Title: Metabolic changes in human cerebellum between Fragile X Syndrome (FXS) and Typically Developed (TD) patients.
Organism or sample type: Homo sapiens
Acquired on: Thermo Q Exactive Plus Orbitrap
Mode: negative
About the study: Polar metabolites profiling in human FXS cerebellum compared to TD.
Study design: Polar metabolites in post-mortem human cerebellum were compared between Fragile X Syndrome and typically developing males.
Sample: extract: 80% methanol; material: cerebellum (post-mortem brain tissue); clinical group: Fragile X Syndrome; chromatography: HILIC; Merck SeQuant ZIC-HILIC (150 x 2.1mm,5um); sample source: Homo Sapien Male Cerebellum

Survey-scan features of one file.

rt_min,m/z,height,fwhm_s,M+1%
4.77,129.018,2.2e4,6,-
4.77,230.068,2.2e4,6,-
4.77,238.085,2.2e4,6,-
4.77,169.086,2.2e4,9,-
4.77,137.071,2.1e4,7,-
4.77,138.019,2.1e4,17,-
4.77,240.089,2.0e4,4,-
4.80,173.092,9.2e4,28,-
4.80,378.062,5.1e4,13,15
4.80,281.992,3.9e4,13,-
4.80,360.973,3.3e4,15,-
4.80,454.150,2.6e4,13,36
4.80,207.139,2.4e4,38,-
4.80,556.242,2.3e4,12,-
4.80,173.117,2.2e4,19,-
4.80,263.997,2.2e4,8,-
4.80,200.173,2.2e4,15,-
4.80,249.049,2.1e4,13,-
4.80,279.039,8.0e4,13,7
4.82,90.932,1.3e5,73,-
4.82,265.044,7.9e4,12,-
4.82,147.044,4.9e4,9,-
4.82,238.002,4.3e4,12,-
4.82,213.149,2.4e4,20,-
4.82,281.018,2.0e4,14,-
4.82,342.988,8.6e4,15,14
4.82,583.270,3.0e4,12,33
4.84,408.142,6.4e4,7,23
4.84,112.022,4.7e4,12,-
4.84,555.239,4.6e4,13,-
4.84,100.932,4.2e4,13,-
4.84,113.023,2.4e4,10,-
4.84,487.132,2.2e4,10,-
4.84,183.138,2.0e4,13,-
4.87,101.060,1.3e5,67,-
4.87,569.254,4.2e4,13,-
4.87,144.066,3.0e4,26,-
4.87,156.066,2.9e4,15,-
4.87,305.037,2.7e4,15,19
4.87,239.997,2.1e4,9,-
4.89,178.017,9.1e4,12,-
4.89,308.074,3.9e4,12,-
4.89,142.050,2.5e4,29,-
4.89,111.044,2.2e4,20,-
4.89,106.917,2.1e4,6,-
4.92,97.028,2.9e4,6,-
4.94,245.078,8.2e4,13,-
4.94,239.105,3.3e4,6,-
4.94,243.100,2.8e4,7,-
4.94,230.105,2.7e4,11,-
4.94,241.084,2.5e4,6,-
4.94,200.057,2.5e4,13,-
4.94,252.100,1.9e4,7,-
4.97,163.062,1.9e5,7,-
4.97,157.051,1.9e5,7,-
4.97,148.051,1.9e5,6,-
4.97,131.035,1.8e5,7,-
4.97,150.066,1.7e5,7,-
4.97,134.035,1.7e5,7,-
4.97,105.045,1.7e5,6,-
4.97,186.078,1.6e5,7,-
4.97,159.067,1.6e5,6,-
4.97,130.040,1.5e5,7,-
4.97,122.035,1.4e5,7,-
4.97,121.051,1.4e5,7,-
4.97,118.040,1.4e5,7,-
4.97,133.051,1.2e5,7,-
4.97,162.066,1.2e5,6,-
4.97,124.050,1.2e5,7,-
4.97,175.062,1.1e5,7,-
4.97,189.077,1.1e5,7,-
4.97,138.066,1.0e5,7,-
4.97,147.067,1.0e5,7,-
4.97,121.040,9.5e4,7,-
4.97,198.078,8.6e4,7,-
4.97,110.035,8.4e4,7,-
4.97,172.062,8.2e4,7,-
4.97,144.056,7.9e4,6,-
4.97,177.077,7.8e4,7,-
4.97,149.046,7.5e4,6,-
4.97,173.046,6.9e4,7,-
4.97,108.019,6.7e4,9,-
4.97,187.062,6.7e4,7,-
4.97,202.073,6.4e4,6,-
4.97,146.071,6.2e4,9,-
4.97,213.089,6.2e4,7,-
4.97,210.078,6.2e4,6,-
4.97,184.062,5.8e4,7,-
4.97,93.008,5.8e4,7,-
4.97,146.035,5.5e4,6,-
4.97,116.024,5.4e4,4,-
4.97,165.077,5.1e4,6,-
4.97,161.082,5.1e4,6,-
4.97,160.051,5.0e4,6,-
4.97,158.046,4.9e4,6,-
4.97,133.040,4.5e4,7,-
4.97,201.077,4.3e4,7,-
4.97,152.046,4.3e4,9,-
4.97,183.067,4.2e4,6,-
4.97,164.046,4.2e4,4,-
4.97,150.030,4.1e4,7,-
4.97,140.045,4.1e4,4,-
4.97,108.055,4.1e4,6,-
4.97,204.088,4.0e4,6,-
4.97,96.055,4.0e4,7,-
4.97,139.050,3.9e4,9,-
4.97,214.073,3.9e4,6,-
4.97,212.094,3.7e4,7,-
4.97,135.055,3.6e4,7,-
4.97,119.024,3.5e4,7,-
4.97,138.030,3.5e4,9,-
4.97,191.057,3.3e4,7,-
4.97,162.078,3.2e4,4,-
4.97,164.082,3.1e4,9,-
4.97,116.923,2.7e4,16,-
4.97,119.060,2.6e4,7,-
4.97,199.073,2.5e4,6,-
4.97,158.071,2.5e4,7,-
4.97,127.050,2.4e4,22,-
4.97,110.043,2.4e4,6,-
4.97,104.042,2.3e4,7,-
4.97,100.003,2.1e4,12,-
4.97,147.030,2.0e4,7,-
4.99,203.093,3.4e4,7,-
4.99,174.066,3.3e4,6,-
4.99,226.073,2.6e4,7,-
4.99,138.019,2.1e4,13,-
4.99,227.105,1.9e4,7,-
5.02,116.932,2.7e4,20,-
5.02,213.149,2.7e4,15,-
5.02,218.969,2.5e4,67,-
5.02,113.023,2.1e4,9,-
5.02,158.016,2.0e4,9,-
5.04,116.930,7.0e4,6,-
5.04,147.027,2.3e4,25,-
5.04,219.013,2.0e4,10,-
5.06,201.906,9.7e4,55,-
5.06,290.923,2.6e4,15,-
5.06,219.001,2.6e4,10,-
5.06,116.932,2.4e4,7,-
5.07,331.008,3.1e4,11,-
5.09,220.008,1.9e5,14,-
5.09,134.022,1.6e5,15,-
5.09,315.034,7.3e4,10,20
5.09,235.956,6.9e4,9,21
5.09,326.990,2.3e4,9,-
5.09,210.956,2.2e4,7,-
5.09,199.097,2.2e4,6,-
5.09,232.962,3.6e4,13,-
5.09,366.972,2.6e4,12,-
5.11,346.119,8.3e4,15,11
5.11,208.961,6.1e4,15,-
5.11,136.027,4.4e4,16,-
5.11,208.951,4.2e4,16,-
5.11,95.979,3.6e4,47,-
5.11,235.983,2.4e4,6,-
5.11,209.959,1.9e4,10,-
5.11,151.039,1.9e4,6,-
5.14,130.086,1.6e5,4,-
5.14,160.060,9.6e4,16,-
5.14,274.949,9.4e4,14,-
5.14,197.005,6.5e4,17,-
5.14,172.986,6.3e4,17,-
5.14,328.017,4.5e4,181,-
5.14,309.026,4.1e4,11,9
5.14,236.955,2.8e4,12,-
5.14,270.952,2.5e4,7,-
5.14,272.820,2.5e4,8,-
5.14,253.131,2.1e4,29,-
5.16,136.051,1.8e5,7,-
5.16,87.044,1.5e5,98,-
5.16,115.039,1.0e5,89,-
5.16,173.082,8.2e4,7,-
5.16,187.062,7.2e4,7,-
5.16,190.073,6.0e4,7,-
5.16,161.082,5.2e4,7,-
5.16,150.030,4.6e4,9,-
5.16,225.089,4.2e4,7,-
5.16,213.089,4.0e4,10,-
5.16,113.034,4.0e4,9,-
5.16,212.094,4.0e4,6,-
5.16,256.846,3.8e4,22,-
5.16,146.035,3.7e4,9,-
5.16,212.979,3.4e4,12,-
5.16,239.105,3.3e4,4,-
5.16,242.104,2.9e4,4,-
5.16,110.043,2.4e4,10,-
5.16,190.848,2.4e4,55,-
5.16,82.953,2.1e4,13,-
5.16,255.100,2.0e4,6,-
5.16,74.989,2.0e4,15,-
5.16,115.050,2.0e4,6,-
5.18,91.029,1.9e5,10,-
5.18,131.035,1.7e5,6,-
5.18,82.028,1.5e5,10,-
5.18,89.032,1.2e5,6,-
5.18,122.035,1.1e5,10,-
5.18,124.050,9.4e4,6,-
5.18,85.028,9.0e4,283,-
5.18,89.015,7.5e4,12,-
